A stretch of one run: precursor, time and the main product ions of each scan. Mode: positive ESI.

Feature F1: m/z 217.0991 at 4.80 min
# ++ 10 to 30%
197.0235
# +++ over 30%
217.1018 182.1187 139.0938

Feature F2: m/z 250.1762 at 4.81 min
# ++ 10 to 30%
95.1137 135.0464 117.9924 187.9857 172.2169 211.9867 248.1827 123.9152 209.1707
# +++ over 30%
250.1794 240.0956 215.1892

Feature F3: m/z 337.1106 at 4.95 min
# +++ over 30%
188.0675 223.1266 191.1342 232.0954 142.8701 159.1109

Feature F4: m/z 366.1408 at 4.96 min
# + up to 10%
219.2607
# ++ 10 to 30%
347.3207 327.6875 328.1128 228.8051 317.8899 327.0789 360.7760 293.0676
# +++ over 30%
366.1380 161.1004 284.6986 244.0996

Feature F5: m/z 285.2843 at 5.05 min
# +++ over 30%
283.1517 214.1453 243.2360 260.0944 217.7721 256.2313 246.1720 263.0753 223.1000 240.2251 265.1486 265.2523 283.1783 225.2276 249.1822 265.0385 268.1354 220.9321

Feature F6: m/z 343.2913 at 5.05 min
# + up to 10%
163.1151 240.9259
# ++ 10 to 30%
257.0508 105.0361 343.2923 327.2159 226.2204 341.2640 208.9663 164.0850 241.2411 251.1276 216.1480
# +++ over 30%
163.0773 240.2305

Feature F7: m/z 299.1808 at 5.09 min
# + up to 10%
152.8743 193.0128 239.2451 221.2280 85.9803 203.8792 275.2643 281.3170 278.9319 188.0430 214.9178 297.2394
# ++ 10 to 30%
257.2502 258.2480 285.0650 239.1497 199.9960
# +++ over 30%
299.1826

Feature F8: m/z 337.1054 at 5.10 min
# + up to 10%
276.9543 221.1481 298.8613 175.1047 232.7631 273.0102 314.1325 335.2234
# ++ 10 to 30%
198.1874 315.0999 328.2103 335.2647
# +++ over 30%
337.1025

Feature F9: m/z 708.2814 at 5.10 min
# ++ 10 to 30%
337.2063 706.2656 568.2628 394.2971 705.3561 705.4301 579.0027 412.1976
# +++ over 30%
365.1326 285.9394 535.9736 651.2089 675.4390 222.9127 648.3221 319.0053 391.7560 367.2621

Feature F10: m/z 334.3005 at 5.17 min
# +++ over 30%
147.1192 290.9114 240.0430 282.1387 250.0279 157.1936 299.0676 273.1877 136.9449 102.0871

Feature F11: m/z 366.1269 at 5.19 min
# +++ over 30%
349.1892 216.9857 280.9866 243.0995 183.1300 262.9978 341.9118

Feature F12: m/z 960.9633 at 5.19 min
# +++ over 30%
880.8767 879.9908 616.2889 383.9246 551.2686 643.2036 951.3282 476.8107 753.1696 958.0075 960.9749 514.2016 584.8747 946.7602 505.0939 421.1355 505.9262 932.1923

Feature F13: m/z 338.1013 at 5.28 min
# +++ over 30%
228.0983 197.0151 225.1500 321.3201 200.7708 330.2182 223.8647 310.9061 312.1883 320.8886 197.0486 217.1147 336.1873 295.1499 111.1146 183.9821 336.1472

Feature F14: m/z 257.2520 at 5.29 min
# +++ over 30%
103.0688 179.1362 169.0296 237.1824 257.2533 219.0958 219.2107

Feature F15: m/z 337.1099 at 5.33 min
# + up to 10%
218.0985
# ++ 10 to 30%
335.1193 335.2066 207.2123 294.6956 223.0883 296.2078 156.9568 273.2112
# +++ over 30%
337.1057

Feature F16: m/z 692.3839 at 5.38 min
# +++ over 30%
493.7611 614.8179 689.4153 408.2836 473.9167 548.2963 504.2895 291.0103 502.0661 547.0480 219.0901 291.7577 515.1909 614.1913 559.0443 99.9846 272.9940 285.1627

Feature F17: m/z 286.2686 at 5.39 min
# +++ over 30%
243.2269 239.7905 226.2565 257.0382 107.0839 160.0288 245.2706 240.1482 120.8505 284.0211 257.2457 149.1324 200.1679 267.1555 286.2724 212.0332 195.1674 284.2962

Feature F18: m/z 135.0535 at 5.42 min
# +++ over 30%
135.0520 121.0859

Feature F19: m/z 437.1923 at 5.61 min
# + up to 10%
391.0907 319.2187 128.8872 336.1072 420.4497 180.0244 389.1644 192.9188 365.6734 320.0585 261.2256 323.2426 435.2922 193.0598 184.9337 396.8942 419.1937
# +++ over 30%
437.1913

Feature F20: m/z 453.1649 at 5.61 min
# ++ 10 to 30%
428.3303 340.2868 369.2178 228.8806 433.2668 449.9715 450.9135 341.2907 437.1907 319.0125 270.2451 337.8683 373.1674 78.9175 331.2064 136.0498
# +++ over 30%
453.1685

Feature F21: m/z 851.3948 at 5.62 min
# ++ 10 to 30%
438.1956 847.8349 530.0049 391.0631 600.3257 421.8671 808.0041 689.9847 848.4725 515.0190 751.4121 563.3819 803.0137 533.1713 848.5131 577.7823 437.2740
# +++ over 30%
437.1907

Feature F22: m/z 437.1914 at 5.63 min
# + up to 10%
234.7409 403.0476 160.1268 388.1909 348.1929 295.1634 271.0699 390.8936 397.1595 417.2355 423.7042 299.1915 313.1877 329.7227 419.2788 118.1481 420.1270
# +++ over 30%
437.1922

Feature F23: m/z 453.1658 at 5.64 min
# + up to 10%
341.2347 413.2689 450.1526 287.7021
# ++ 10 to 30%
415.1362 316.0154 324.2342 409.6515 192.0819 451.1624 316.8828 340.2868 366.1299 286.2455 322.9846 449.2325 431.2429
# +++ over 30%
453.1654

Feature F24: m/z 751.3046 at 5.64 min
# ++ 10 to 30%
398.3106 743.4506 465.0023 437.4983 575.8075 337.2390 439.2086 437.1362 117.9340 325.1954 338.1075 406.1904 727.3826 747.4611
# +++ over 30%
437.1870 438.1945 404.0272 410.2519

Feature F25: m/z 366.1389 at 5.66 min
# ++ 10 to 30%
309.1155 244.1092 279.1582 280.2100 343.7535 363.9514 117.1487 297.1641 306.3712 171.1504 228.9529 363.3707 266.7718 239.1221 127.0724
# +++ over 30%
366.1378 277.9059 324.0304

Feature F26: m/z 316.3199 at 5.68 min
# + up to 10%
229.1578 299.7017 265.0031
# ++ 10 to 30%
181.0541 297.2500 150.0648 282.2762 218.0750 149.0590 257.2489 213.0924 272.9184
# +++ over 30%
316.3197

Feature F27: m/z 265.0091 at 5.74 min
# +++ over 30%
263.1250 174.8966 161.8870 222.1822 252.8589

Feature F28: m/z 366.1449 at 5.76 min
# ++ 10 to 30%
95.9560 344.9065 319.9336 345.2578
# +++ over 30%
270.0583 351.2227 166.1720 191.0957 132.9933 250.1664 329.0147 343.8059 362.8697

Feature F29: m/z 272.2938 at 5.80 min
# ++ 10 to 30%
78.9209 232.1440 150.8385
# +++ over 30%
272.2903 201.1629

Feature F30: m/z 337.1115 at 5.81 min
# +++ over 30%
199.1439 271.1749 274.1492 117.0947 279.2177 335.1847 244.9929 191.2223 123.8820 223.0910

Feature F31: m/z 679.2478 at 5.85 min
# + up to 10%
368.4000 380.3921 358.4252 502.9942 614.4232
# ++ 10 to 30%
338.1064 367.1633 339.1061 428.8868 586.7443 335.3306 639.0214 620.3627 389.0940 114.8614
# +++ over 30%
365.1356 337.1003 366.1331

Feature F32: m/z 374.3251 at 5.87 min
# + up to 10%
98.8772 269.1436 293.2418 369.7458 317.0498 341.0109
# ++ 10 to 30%
256.2377 95.8859 223.9125 359.1301 94.1302 263.1626
# +++ over 30%
374.3243 255.2329

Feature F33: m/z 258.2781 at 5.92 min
# + up to 10%
215.0084 219.2286 107.9672 166.1517 168.0994 226.0799 217.1207 111.0833 195.8158 130.0899 136.9358 170.8589 192.8194 194.9673 240.8149 254.1585 220.2051
# +++ over 30%
258.2775

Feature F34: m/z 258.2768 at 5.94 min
# + up to 10%
220.2170 173.1351 164.0827 241.2352 234.9243 98.1029 197.0209 256.1902 103.0669 183.9257 256.2571 95.0827 127.9580 195.1480 83.9842 97.8960 109.0599
# +++ over 30%
258.2776

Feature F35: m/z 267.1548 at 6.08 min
# ++ 10 to 30%
249.2447 151.9183
# +++ over 30%
267.1551 99.0809 231.9013 265.1398 142.0173 195.1114 229.2056 194.0176 211.0977 117.0709 250.1600 265.1095

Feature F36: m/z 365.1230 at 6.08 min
# ++ 10 to 30%
250.0152
# +++ over 30%
298.2969 270.0353 158.9677 314.7569 363.2505 360.7682 281.1799 321.2413 243.0930 132.9841 245.9751 335.1440 168.0449 283.7187

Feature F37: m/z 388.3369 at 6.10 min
# + up to 10%
385.3336
# ++ 10 to 30%
269.2471 183.8795 119.0824 196.9005 275.0430 363.0252 352.2156 215.0374 169.8145 270.2579 269.0911 135.0463 152.8176 386.3423 350.8126
# +++ over 30%
388.3415

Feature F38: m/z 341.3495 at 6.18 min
# + up to 10%
297.2289
# ++ 10 to 30%
207.0974 164.0722 296.2915 163.0718 213.1211 261.1353 273.0331 227.0203 175.0888 178.9283 339.1129
# +++ over 30%
341.3491 106.0359

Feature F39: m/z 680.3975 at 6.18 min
# +++ over 30%
680.4002 337.0924 365.1359 615.4686 228.2154 645.3958 516.8313 349.9667 327.1905 677.9185 147.1409 388.8657 453.7491 627.9795 630.0561 427.8727 362.9151 283.2564

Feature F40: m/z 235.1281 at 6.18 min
# ++ 10 to 30%
136.0520 216.9386
# +++ over 30%
235.1275 135.0538 204.0866 233.0758

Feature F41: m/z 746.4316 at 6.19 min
# ++ 10 to 30%
679.4792 743.9500 392.7965 545.1681 680.3719 743.4343 570.8369 362.9454 655.8947 515.8635 220.0955 266.2061 430.9041 629.1571 543.7563
# +++ over 30%
746.4326 744.4712 683.1105

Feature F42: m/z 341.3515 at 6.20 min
# + up to 10%
243.1364 105.0333 91.0544 105.0707 210.0233 183.7957 202.0246 267.2428 327.2010 339.1090 178.9921 81.0014 97.0626
# ++ 10 to 30%
163.0762 135.0554 297.2937
# +++ over 30%
341.3508 296.2931

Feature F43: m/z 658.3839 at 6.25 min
# +++ over 30%
385.8418 617.4357 459.1497 314.0267 491.2606 240.0986 655.5587 337.0966 149.0934 435.3239 452.8426 524.1513 365.1482 651.0158 651.3866 530.8757 528.0957 595.0556

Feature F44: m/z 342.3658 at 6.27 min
# ++ 10 to 30%
128.1720 130.0741 307.0894 239.2916 303.8300
# +++ over 30%
296.2945 330.0523 297.2921 275.2481 225.8826 327.2703 316.1823 340.1957 274.0673 163.0791 296.1154 299.1198 328.0665

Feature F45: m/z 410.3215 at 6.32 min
# ++ 10 to 30%
264.7504 393.1837 354.2322 107.9652
# +++ over 30%
410.3208 287.2739 356.2016 95.0846 205.0776 403.9477 355.1544

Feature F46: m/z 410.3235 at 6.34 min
# +++ over 30%
408.2355 371.1635 136.0499 323.2250 341.1655 132.1045 298.8617 339.2199

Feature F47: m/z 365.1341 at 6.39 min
# + up to 10%
363.1695 275.0168 285.1827 340.7609 303.0462 291.9854 300.9190 154.1048 363.3402 250.1068 217.0092 226.9605 321.8521 165.9720 300.1979 276.0839 322.8920
# +++ over 30%
365.1355

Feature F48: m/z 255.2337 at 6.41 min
# +++ over 30%
133.0990 220.2050 217.1939 255.2352 174.1605 214.0259 211.9810 213.2156 109.0993 137.1314 196.1389

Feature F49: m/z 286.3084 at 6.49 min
# + up to 10%
215.1922
# ++ 10 to 30%
241.1979 268.2952 222.9039 249.2136 222.0222 151.1516 145.9989 214.9529 101.0581 268.2561
# +++ over 30%
286.3045

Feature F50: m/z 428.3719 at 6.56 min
# + up to 10%
177.0964 226.9557 123.1147 177.1785 319.1622 405.0168 424.5085 365.1298 426.3609 144.0051 180.1689 374.8499 409.2859
# ++ 10 to 30%
309.2754 190.2441 202.9003 228.2069
# +++ over 30%
428.3718

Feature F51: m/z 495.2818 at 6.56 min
# ++ 10 to 30%
366.1463 472.5705 493.2893 329.1996 493.3252 365.1506 407.2430 459.8118 135.0512 195.0341 457.1993 484.7923 456.1360 280.8937 282.9088 424.2256 398.2599
# +++ over 30%
495.2814

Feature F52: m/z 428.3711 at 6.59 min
# + up to 10%
202.0647 108.1038 226.9487 102.1415 410.9907 109.1015 291.2582 414.7882 426.3586 189.1584 426.2200 426.2857 82.0402 158.9655 426.4871
# ++ 10 to 30%
309.2833 310.2845
# +++ over 30%
428.3726

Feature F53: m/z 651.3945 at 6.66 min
# ++ 10 to 30%
541.3650 301.1403 211.2081 342.1992 338.1283 632.3674 649.4686 289.1256 580.1533 602.6789 569.0893 371.7081 311.9214 618.1191 630.8417
# +++ over 30%
365.1410 366.1388 337.1053

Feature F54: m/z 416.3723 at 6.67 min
# + up to 10%
298.2787 402.1695 149.0255 291.2377 211.1039 321.9343 369.1605 111.0790 282.8951 196.2394 329.0151 414.8286 218.2601 279.8636 226.1397 305.8802
# +++ over 30%
416.3717 297.2756

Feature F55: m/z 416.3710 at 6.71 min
# + up to 10%
233.7570 283.2684 414.1232 352.1447 412.1974
# ++ 10 to 30%
302.1441 279.1679 154.9359 348.9808 333.1515 369.1563 384.1897 334.1321 351.1593 375.1730
# +++ over 30%
416.3746 297.2819

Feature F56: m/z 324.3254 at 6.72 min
# + up to 10%
280.3363
# ++ 10 to 30%
303.3544 309.2517 315.7360
# +++ over 30%
324.3261 283.2598 300.1356 300.9085 199.1299 222.8176 161.2066

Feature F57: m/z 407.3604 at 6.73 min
# ++ 10 to 30%
362.2137 339.1567 189.1607 273.1184 381.9806 366.2020 347.9328 239.1463 270.9780 341.2308 108.0415 405.3562 391.1570 348.6608
# +++ over 30%
407.3629 346.3073

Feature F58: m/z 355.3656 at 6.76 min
# ++ 10 to 30%
262.0849 331.2987 325.3712 332.3013 317.1910 253.2894 270.9519 150.9998 326.3305
# +++ over 30%
355.3614 324.3206 290.7009 313.2917 338.3279 129.0701 236.2925 272.3165 325.3389

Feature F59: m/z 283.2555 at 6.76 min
# ++ 10 to 30%
210.0638
# +++ over 30%
223.2098 217.0441 281.1766 186.8031 281.1098 215.0664 245.2203 239.1679 265.0414 129.0882 116.1017 281.2667 268.3079 198.8350 243.2296 226.2142 267.1876

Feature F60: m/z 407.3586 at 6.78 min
# ++ 10 to 30%
171.1347 295.2047 384.2913 304.0239 339.1512 382.2028 364.9543 392.3354 349.1780 404.2115 387.2075 336.9907 364.3044
# +++ over 30%
407.3618 213.9385 266.0309 363.1998 405.1798

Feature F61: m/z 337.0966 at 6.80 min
# ++ 10 to 30%
226.9456 190.9143 194.1261 149.0959 135.0071 252.8212 223.1328 224.9142 297.1881
# +++ over 30%
337.0994 335.2201

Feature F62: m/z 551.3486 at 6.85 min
# + up to 10%
439.1197
# ++ 10 to 30%
279.1115 183.0924 244.7876 367.2318 466.2698 468.2230 549.3452 251.1214 362.8434 338.1097 488.8287
# +++ over 30%
551.3458 226.9575 265.2103 465.2738 199.0963 337.1004

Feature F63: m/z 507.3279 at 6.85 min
# + up to 10%
373.6751 309.2834
# ++ 10 to 30%
504.4209 188.1032 209.1823 284.2155 482.6874 505.3625
# +++ over 30%
507.3282

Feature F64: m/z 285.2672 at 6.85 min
# +++ over 30%
245.9692 182.9659 263.0915 135.0256 172.1465 241.2597 185.0908 267.2628 210.8061

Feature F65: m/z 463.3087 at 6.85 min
# ++ 10 to 30%
392.1384 399.1814 461.2934 158.9579 296.9377 447.7577 392.2054 413.0225 395.1791 439.2323 305.1286 330.1749 362.8397 363.2872 440.1505 460.8831 461.3405
# +++ over 30%
463.3065

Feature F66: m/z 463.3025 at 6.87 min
# ++ 10 to 30%
129.0702 319.1545 304.2391 461.3958 281.1067 419.1853 461.2675 280.1398 371.9302 418.7820 444.8309 407.2462 439.2612
# +++ over 30%
463.2981

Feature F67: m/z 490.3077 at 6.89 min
# ++ 10 to 30%
426.2528 157.0890 407.1904 151.1175 471.2644 221.1276 185.0935 488.3365 443.1958 462.0976 351.2493 479.3003 480.3187 109.1056 220.9323 486.3546
# +++ over 30%
490.3055 420.8949

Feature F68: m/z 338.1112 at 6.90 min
# ++ 10 to 30%
135.8642
# +++ over 30%
243.1586 317.2271 229.1036 338.1149 307.8955 168.7969 221.0477 314.0481

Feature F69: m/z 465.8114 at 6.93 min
# ++ 10 to 30%
463.7465 385.1545
# +++ over 30%
82.0150 407.1865 454.2589 262.9239 463.3308 463.2794 364.1909 350.2131 271.1523 457.3055 464.3018 368.9045 401.1605 427.0957 243.9352

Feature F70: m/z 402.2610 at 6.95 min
# + up to 10%
251.1626 399.3209 262.7528
# ++ 10 to 30%
349.1784 249.0945 400.2983 283.2636 321.2135 118.0488 254.1364 300.1671 231.0842 363.1896 216.2038 354.3260
# +++ over 30%
402.2584

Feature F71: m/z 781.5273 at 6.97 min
# ++ 10 to 30%
651.2910 99.0673 638.8506
# +++ over 30%
781.5251 519.5554 682.4879 737.5107 763.7662 575.8230 697.4293 365.1335 366.1268 707.7960

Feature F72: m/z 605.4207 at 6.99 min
# + up to 10%
226.9519 537.1504 400.9217 511.2822 555.2209 563.8081 291.1600 452.0349 552.2234 603.6767 510.8053 382.9706 552.0364 360.0591
# ++ 10 to 30%
128.9507 411.1001 261.1103
# +++ over 30%
605.4217

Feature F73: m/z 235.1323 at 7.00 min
# ++ 10 to 30%
135.0558 195.0704 123.0618
# +++ over 30%
235.1351 233.0781 201.1295 176.0941

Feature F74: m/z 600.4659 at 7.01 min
# +++ over 30%
583.4383 354.2363 597.8857 600.4632 365.1488 537.0717 415.2504 568.4583 239.1408 243.9447 580.4988 283.2570 292.9286 553.8192 213.2378 405.1530 543.3398 363.0562

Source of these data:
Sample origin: Homo sapiens
Acquired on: maXis
This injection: clinical group: healthy; extract: ethanol-water (1:1); method: electrospray ionization (positive), C18 reverse phase, maXis Impact; material: skin swab
Data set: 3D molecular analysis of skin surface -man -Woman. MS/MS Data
